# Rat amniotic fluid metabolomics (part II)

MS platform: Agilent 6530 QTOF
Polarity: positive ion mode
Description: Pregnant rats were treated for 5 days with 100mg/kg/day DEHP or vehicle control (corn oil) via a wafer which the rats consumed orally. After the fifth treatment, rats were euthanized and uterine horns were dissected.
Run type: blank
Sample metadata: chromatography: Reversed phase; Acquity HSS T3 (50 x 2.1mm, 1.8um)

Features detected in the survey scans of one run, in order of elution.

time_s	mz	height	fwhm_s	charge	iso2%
57	128.987	4.9e3	21	-	-
57	172.042	4.3e3	5	-	-
57	91.039	3.9e3	3	-	-
58	286.098	7.5e3	5	-	-
58	349.054	7.1e3	4	1	-
58	134.039	5.6e3	12	-	-
58	185.032	5.4e3	9	-	-
58	102.054	5.0e3	14	-	-
58	56.050	4.3e3	7	-	-
58	219.018	1.2e4	16	-	-
58	499.073	6.1e3	10	-	-
58	123.044	4.4e3	7	-	-
58	147.040	3.7e3	5	-	-
59	188.010	9.6e3	6	2	-
59	252.987	6.7e3	8	-	-
59	359.044	3.7e3	4	-	-
60	191.019	1.4e4	5	-	-
60	543.039	1.1e4	4	1	12
60	375.013	1.0e4	5	1	-
60	297.015	9.5e3	7	-	-
60	280.138	4.2e3	7	-	-
60	124.509	3.9e3	8	-	-
60	148.044	2.5e4	9	1	-
60	567.038	8.9e3	4	1	-
60	149.011	6.6e3	10	-	-
61	399.012	7.5e3	5	1	-
61	591.038	4.2e3	3	-	-
61	221.095	2.6e4	5	1	-
61	230.990	8.4e3	6	1	-
61	193.097	7.3e3	4	-	-
62	136.509	4.2e3	5	-	-
62	116.105	4.1e3	6	-	-
62	249.055	1.2e4	5	-	-
62	282.120	6.7e3	4	1	-
63	318.120	2.1e4	12	1	-
63	135.004	4.9e3	7	-	-
63	175.108	5.3e3	6	1	-
65	295.074	2.1e4	3	-	-
65	156.986	5.0e3	4	-	-
65	247.013	4.2e3	5	-	-
